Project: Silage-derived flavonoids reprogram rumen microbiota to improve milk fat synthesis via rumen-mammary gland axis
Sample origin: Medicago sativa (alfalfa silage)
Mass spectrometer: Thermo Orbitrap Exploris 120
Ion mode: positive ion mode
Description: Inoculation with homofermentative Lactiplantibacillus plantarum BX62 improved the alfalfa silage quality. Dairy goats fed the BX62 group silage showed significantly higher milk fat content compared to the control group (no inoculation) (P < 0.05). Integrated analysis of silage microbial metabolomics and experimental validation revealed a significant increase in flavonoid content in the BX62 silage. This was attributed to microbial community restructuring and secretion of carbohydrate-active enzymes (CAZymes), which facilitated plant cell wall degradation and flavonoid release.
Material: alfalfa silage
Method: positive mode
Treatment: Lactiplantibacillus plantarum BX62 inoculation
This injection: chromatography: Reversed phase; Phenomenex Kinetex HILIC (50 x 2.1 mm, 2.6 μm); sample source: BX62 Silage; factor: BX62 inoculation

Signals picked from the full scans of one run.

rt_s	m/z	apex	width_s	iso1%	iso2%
26	115.0865	3.1e6	10	-	-
26	315.2281	3.0e6	3	-	-
26	361.1647	2.9e6	2	-	-
26	400.2299	2.8e6	3	-	-
26	377.1961	2.6e6	1	-	-
26	364.1281	2.3e6	4	-	-
26	121.0586	2.0e6	2	-	-
26	380.1226	1.7e6	4	-	-
26	350.1119	1.5e6	4	-	-
26	375.1981	1.4e6	2	-	-
26	433.1980	1.3e6	2	-	-
26	133.0607	7.7e6	12	-	-
26	345.1872	5.7e6	2	24	-
26	165.0546	5.2e6	5	-	-
26	249.0283	3.9e6	4	-	-
26	274.0600	3.6e6	3	-	-
26	247.0581	3.4e6	4	-	-
26	306.0597	3.3e6	3	-	-
26	136.0758	3.2e6	5	-	-
26	361.0537	2.9e6	6	-	-
26	166.0534	2.9e6	6	-	-
26	451.1966	2.7e6	3	-	-
26	272.1605	2.4e6	4	-	-
26	303.0861	2.3e6	3	-	-
26	482.2179	1.9e6	1	-	-
26	235.1190	1.9e6	10	-	-
26	450.1949	1.8e6	1	-	-
26	434.1810	1.8e6	2	-	-
26	319.1541	1.8e6	2	-	-
26	420.2020	1.8e6	1	-	-
26	230.1864	1.8e6	7	-	-
26	326.1816	1.8e6	2	-	-
26	306.0321	1.7e6	2	-	-
26	466.2398	1.4e6	2	-	-
26	326.0318	1.4e6	3	-	-
26	300.0754	1.3e6	4	-	-
26	176.0917	1.3e6	1	-	-
26	217.1546	6.6e6	3	-	-
26	308.1347	6.1e6	3	-	-
26	351.0595	5.7e6	11	-	-
26	137.0456	5.4e6	2	-	-
26	247.0127	5.1e6	3	-	-
26	405.1548	4.9e6	3	-	-
26	482.1548	4.6e6	3	23	-
26	148.0426	4.1e6	7	-	-
26	308.1009	3.8e6	4	-	-
26	272.0443	3.4e6	4	-	-
26	389.1771	2.9e6	3	-	-
26	403.1390	2.8e6	3	-	-
26	258.0823	2.4e6	4	-	-
26	274.1301	2.4e6	2	-	-
26	217.0019	2.3e6	3	-	-
26	268.1406	2.3e6	2	-	-
26	387.1617	2.2e6	4	-	-
26	441.1494	2.1e6	3	-	-
26	435.2191	2.0e6	4	-	-
26	338.0551	1.9e6	4	-	-
26	208.0968	1.8e6	3	-	-
26	453.1731	1.7e6	3	-	-
26	286.1251	1.6e6	4	-	-
26	380.0971	1.6e6	2	-	-
26	457.1275	1.5e6	2	-	-
26	124.0391	1.4e6	6	-	-
26	88.0473	1.3e6	6	-	-
26	279.1343	1.3e6	2	-	-
26	201.0160	1.2e6	2	-	-
26	246.0287	1.2e6	3	-	-
27	135.1208	5.7e6	5	-	-
27	194.0327	5.2e6	8	-	-
27	348.1507	3.6e6	3	-	-
27	282.1913	2.7e6	2	-	-
27	227.0795	2.5e6	3	-	-
27	312.9637	2.5e6	2	-	-
27	346.0901	2.5e6	2	-	-
27	364.1632	2.3e6	3	-	-
27	270.1339	2.3e6	9	-	-
27	444.0583	2.2e6	2	-	-
27	121.0592	2.0e6	6	-	-
27	89.1151	1.7e6	4	-	-
27	287.1095	1.5e6	4	-	-
27	342.1410	1.4e6	2	-	-
27	248.1495	1.4e6	2	-	-
27	430.9812	1.3e6	1	-	-
27	306.1484	1.3e6	4	-	-
27	337.0794	1.3e6	3	-	-
27	335.0826	9.3e6	3	-	-
27	264.1442	9.2e6	2	-	-
27	194.9456	8.5e6	3	-	-
27	227.1026	8.1e6	2	-	-
27	406.1022	7.5e6	2	-	-
27	231.0351	6.9e6	4	-	-
27	281.1497	5.6e6	3	-	-
27	201.0244	4.5e6	3	-	-
27	233.1496	3.7e6	5	-	-
27	469.0869	3.5e6	2	-	-
27	302.1006	3.5e6	3	-	-
27	300.1555	3.1e6	3	-	-
27	189.0523	3.1e6	4	-	-
27	466.1770	3.0e6	4	-	-
27	390.1248	3.0e6	2	-	-
27	364.1862	2.5e6	2	-	-
27	201.0607	2.4e6	10	-	-
27	393.0344	2.2e6	2	-	-
27	322.1504	2.2e6	2	-	-
27	74.0600	2.1e6	13	-	-
27	349.0989	1.9e6	2	-	-
27	93.0697	1.8e6	8	-	-
27	453.1089	1.8e6	2	-	-
27	330.2025	1.8e6	2	-	-
27	291.0569	1.7e6	3	-	-
27	87.0934	1.7e6	4	-	-
27	284.1607	1.7e6	2	-	-
27	362.1297	1.6e6	1	-	-
27	415.0040	1.5e6	2	-	-
27	287.1243	1.5e6	2	-	-
27	254.0426	1.4e6	12	-	-
27	316.1867	1.4e6	8	-	-
27	277.0411	1.3e6	1	-	-
27	267.1107	7.2e6	3	13	-
27	231.0714	6.8e6	9	20	17
27	182.0299	6.5e6	4	-	-
27	314.1712	6.2e6	3	-	-
27	102.0549	5.0e6	13	-	-
27	342.1665	4.8e6	4	-	-
27	314.0639	4.2e6	2	-	-
27	203.1393	2.4e6	5	-	-
27	113.0346	2.4e6	13	-	-
27	362.1669	1.7e6	3	-	-
27	344.1818	1.5e6	2	-	-
27	428.0822	1.5e6	2	-	-
27	256.0667	1.3e6	4	-	-
28	231.1703	7.9e6	4	14	-
28	325.0798	2.5e6	3	-	-
28	170.0811	2.3e6	8	-	-
28	323.1274	2.0e6	11	-	-
28	367.1978	1.9e6	3	-	-
28	343.2069	1.6e6	3	-	-
28	380.1576	1.5e6	4	-	-
28	289.0343	1.4e6	8	-	-
28	459.0903	4.6e6	3	-	-
28	362.1118	1.7e6	5	-	-
28	110.0713	1.6e6	12	-	-
28	189.1348	1.5e6	15	-	-
28	164.0741	9.2e6	14	-	-
28	237.1211	3.2e6	4	-	-
28	291.0502	2.6e6	2	-	-
28	98.0343	2.3e6	7	-	-
28	119.0395	2.0e6	7	-	-
28	216.1362	1.2e6	3	-	-
29	118.5657	2.7e6	4	-	-
29	83.5358	2.7e6	7	-	-
29	127.0284	2.6e6	10	-	-
29	74.0335	2.4e6	8	-	-
29	195.0614	1.9e6	8	-	-
29	307.1687	1.6e6	4	-	-
30	196.0370	5.1e6	5	-	-
30	94.0449	4.1e6	7	-	-
30	233.0786	2.0e6	3	-	-
30	350.1485	1.9e6	7	-	-
30	175.1440	1.8e6	16	-	-
30	154.0348	1.5e6	7	-	-
30	242.0702	1.3e6	7	-	-
30	151.0754	1.3e6	4	-	-
30	302.0910	1.2e6	2	-	-
30	466.2229	7.2e6	3	25	-
30	74.5306	5.6e6	7	-	-
30	74.0322	4.5e6	6	-	-
30	450.2456	4.4e6	2	33	-
30	158.0811	4.3e6	7	-	-
30	126.5546	4.1e6	6	-	-
30	82.0137	4.0e6	8	-	-
30	241.9981	3.9e6	4	-	-
30	437.1774	3.6e6	4	30	-
30	137.0589	3.0e6	4	-	-
30	295.1654	2.8e6	4	-	-
30	123.0403	2.6e6	9	-	-
30	379.1716	1.5e6	3	-	-
30	319.1507	1.5e6	3	-	-
30	175.1190	1.2e6	9	-	-
31	484.2300	5.6e6	3	45	-
31	453.1550	4.8e6	5	27	-
31	98.0524	2.8e6	7	-	-
31	71.0291	2.3e6	7	-	-
31	485.1802	2.2e6	3	-	-
31	83.0373	2.0e6	9	-	-
31	336.0751	1.9e6	3	-	-
31	107.0310	1.8e6	6	-	-
31	85.0178	1.5e6	8	-	-
31	200.0917	1.4e6	4	-	-
31	123.0335	6.4e6	3	-	-
31	106.0413	6.1e6	8	-	-
31	115.0466	6.1e6	5	-	-
31	184.0818	5.5e6	9	-	-
31	82.0222	5.4e6	8	-	-
31	173.0658	3.5e6	6	-	-
31	219.0537	2.5e6	12	-	-
31	91.0359	2.3e6	7	-	-
31	166.0739	2.1e6	3	-	-
31	91.0274	1.5e6	8	-	-
31	158.0467	7.6e6	9	13	-
31	97.9912	7.0e6	8	-	-
31	165.0509	4.7e6	9	-	-
31	170.0124	4.2e6	7	-	-
31	85.5280	2.8e6	7	-	-
31	354.0865	2.2e6	5	-	-
31	185.0599	2.1e6	3	-	-
31	106.0231	1.9e6	9	-	-
31	484.1771	1.7e6	3	-	-
31	83.5170	1.7e6	8	-	-
31	98.0255	1.7e6	6	-	-
31	168.0675	1.7e6	3	-	-
31	146.5388	1.6e6	5	-	-
31	90.0281	1.6e6	7	-	-
31	132.0389	1.5e6	4	-	-
31	426.6709	1.3e6	2	-	-
31	272.1241	1.3e6	16	-	-
31	203.0764	1.3e6	7	-	-
31	361.1076	1.3e6	2	-	-
32	79.0178	8.8e6	8	-	-
32	189.0434	7.8e6	7	-	-
32	487.1394	5.9e6	5	29	-
32	518.2143	5.2e6	4	41	19
32	175.0276	3.8e6	8	-	-
32	519.1654	2.2e6	5	-	-
32	70.5143	1.9e6	8	-	-
32	188.0230	1.7e6	7	-	-
32	350.1836	1.5e6	14	-	-
32	337.0700	1.4e6	5	-	-
32	98.9752	7.4e6	7	-	-
32	166.0933	6.9e6	5	-	-
32	306.0826	4.3e6	6	24	17
32	102.0338	2.7e6	8	-	-
32	342.1187	2.5e6	4	-	-
32	211.0390	2.2e6	7	-	-
32	245.0598	2.0e6	4	-	-
32	516.1397	1.7e6	6	-	-
32	226.0241	1.6e6	11	-	-
32	457.1720	1.4e6	4	-	-
32	214.0388	1.3e6	8	-	-
32	124.5257	1.3e6	7	-	-
32	158.0126	1.2e6	6	-	-
33	247.0491	5.2e6	10	-	-
33	138.0551	4.0e6	6	-	-
33	471.1621	3.0e6	5	32	-
33	181.0284	2.6e6	7	-	-
33	115.5204	2.4e6	8	-	-
33	336.0864	1.8e6	7	-	-
33	88.1120	2.2e6	5	-	-
33	136.0665	1.8e6	5	-	-
33	174.9912	1.8e6	7	-	-
33	156.9807	4.4e6	7	-	-
33	94.5332	3.0e6	8	-	-
33	108.5125	2.8e6	6	-	-
33	200.0594	1.9e6	8	-	-
34	198.0074	9.2e6	6	-	-
34	200.0232	2.5e6	7	-	-
34	217.0385	1.8e6	6	-	-
34	275.0076	9.4e6	5	9	-
34	120.0207	4.8e6	5	-	-
34	111.0153	3.9e6	6	-	-
34	158.9966	2.1e6	6	-	-
34	148.0603	1.5e6	11	-	-
34	130.0500	1.2e6	10	-	-
34	307.0338	2.8e6	6	-	-
34	76.0393	1.6e6	13	-	-
35	258.0738	3.7e6	6	-	-
35	99.5072	3.3e6	6	-	-
35	134.0448	6.0e6	6	-	-
36	89.5066	3.5e6	7	-	-
36	213.9797	2.0e6	4	-	-
36	150.0497	1.2e6	3	-	-
36	127.0502	4.8e6	4	-	-
36	90.5068	1.2e6	5	-	-
37	167.0834	6.2e6	2	-	-
37	289.1395	5.6e6	3	16	-
37	519.1649	1.9e6	3	-	-
37	222.0436	1.4e6	4	-	-
37	246.1813	1.4e6	31	-	-
37	173.0784	1.3e6	3	-	-
37	502.1499	1.3e6	2	-	-
37	203.0815	9.4e6	4	11	-
37	265.0583	6.8e6	2	-	-
37	248.0768	6.8e6	4	-	-
37	281.1495	6.2e6	3	14	-
37	267.1106	6.2e6	2	-	-
37	268.1042	5.6e6	4	17	-
37	284.1604	4.4e6	2	-	-
37	357.2133	3.1e6	16	-	-
37	244.0401	3.0e6	2	-	-
37	91.0542	3.0e6	3	-	-
37	185.0597	2.9e6	2	-	-
37	451.6515	2.9e6	2	52	-
37	413.1560	2.8e6	2	-	-
37	515.2187	2.6e6	2	-	-
37	187.1443	2.5e6	42	-	-
37	353.1342	2.4e6	2	-	-
37	234.0986	2.3e6	2	-	-
37	308.1004	2.3e6	2	-	-
37	556.1732	2.2e6	2	-	-
37	208.1330	2.2e6	4	-	-
37	346.1972	2.1e6	3	-	-
37	167.0974	1.8e6	3	-	-
37	380.0971	1.7e6	2	-	-
37	538.1841	1.7e6	2	-	-
37	327.1662	1.7e6	2	-	-
37	246.1338	1.5e6	2	-	-
37	276.0662	1.5e6	1	-	-
37	459.6380	1.4e6	2	77	-
37	364.1633	1.4e6	3	-	-
37	484.1762	1.4e6	2	-	-
37	495.1549	1.3e6	1	-	-
37	276.1080	1.3e6	2	-	-
37	250.0744	1.3e6	3	-	-
37	534.6934	1.3e6	1	-	-
37	352.1270	1.2e6	1	-	-
37	269.1257	1.2e6	1	-	-
38	550.1636	9.2e6	2	35	25
38	167.0841	9.2e6	2	-	-
38	342.1660	8.9e6	2	17	-
38	441.2345	8.9e6	1	-	-
38	583.2442	8.7e6	2	34	-
38	314.1235	8.2e6	2	17	-
38	429.2709	7.9e6	2	-	-
38	300.1553	7.6e6	2	-	-
38	342.1408	7.5e6	2	13	-
38	107.0490	7.5e6	2	-	-
38	317.1344	7.4e6	2	-	-
38	699.2705	5.9e6	2	41	-
38	146.1175	5.9e6	3	-	-
38	227.1027	5.9e6	2	-	-
38	217.1544	5.3e6	2	-	-
38	328.1391	5.2e6	2	-	-
38	367.1975	5.1e6	2	-	-
38	249.0852	4.9e6	2	-	-
38	443.2868	4.6e6	2	-	-
38	286.1763	4.5e6	9	22	-
38	307.1687	4.4e6	2	-	-
38	685.2817	4.2e6	2	46	-
38	360.2021	4.1e6	2	-	-
38	443.6628	4.1e6	2	53	-
38	567.2668	4.0e6	2	50	-
38	385.0844	3.7e6	2	-	-
38	238.1111	3.5e6	2	-	-
38	288.1917	3.4e6	3	-	-
38	180.0880	3.4e6	2	-	-
38	330.2025	3.1e6	2	-	-
38	418.1648	2.9e6	2	-	-
38	216.1361	2.9e6	2	-	-
38	344.1818	2.8e6	2	-	-
38	202.1439	2.8e6	2	-	-
38	275.0431	2.8e6	2	-	-
38	272.1602	2.6e6	2	-	-
38	79.0541	2.6e6	2	-	-
38	209.0921	2.5e6	2	-	-
38	441.1872	2.3e6	2	-	-
38	287.1238	2.3e6	2	-	-
38	300.1917	2.3e6	3	-	-
38	595.2078	2.2e6	2	-	-
38	228.0668	2.2e6	2	-	-
38	314.2078	2.1e6	3	-	-
38	77.0386	2.0e6	2	-	-
38	203.1390	1.9e6	4	-	-
38	455.2509	1.9e6	2	-	-
38	358.1971	1.8e6	3	-	-
38	121.0781	1.7e6	3	-	-
38	184.0606	1.6e6	2	-	-
38	175.0863	1.6e6	7	-	-
38	169.0934	1.6e6	2	-	-
38	381.2134	1.5e6	2	-	-
38	357.2500	1.5e6	9	-	-
38	325.0795	1.5e6	2	-	-
38	599.2162	1.5e6	1	-	-
38	230.1519	1.5e6	2	-	-
38	332.2177	1.5e6	3	-	-
38	324.1547	1.4e6	3	-	-
38	132.0387	1.3e6	2	-	-
38	259.1287	1.3e6	2	-	-
38	423.1439	1.3e6	4	-	-
38	284.1492	1.2e6	2	-	-
38	364.1853	1.2e6	2	-	-
38	318.1658	1.2e6	6	-	-
38	309.1056	1.2e6	2	-	-
38	292.1271	1.2e6	2	-	-
38	459.0902	4.8e6	2	22	-
38	421.1344	3.6e6	2	-	-
38	489.2345	3.0e6	2	41	-
38	95.0490	2.9e6	3	-	-
38	683.2930	2.8e6	2	47	-
38	289.0922	2.2e6	2	-	-
38	209.1286	1.6e6	3	-	-
38	355.0901	1.3e6	3	-	-
38	597.2596	1.3e6	2	-	-
38	295.1653	5.4e6	4	16	-
38	280.0266	3.3e6	4	-	-
38	443.1162	3.1e6	2	-	-
38	323.1606	3.1e6	2	-	-
38	210.0503	2.3e6	4	-	-
38	210.1127	2.3e6	3	-	-
38	282.1339	2.1e6	2	-	-
38	322.1504	2.1e6	3	-	-
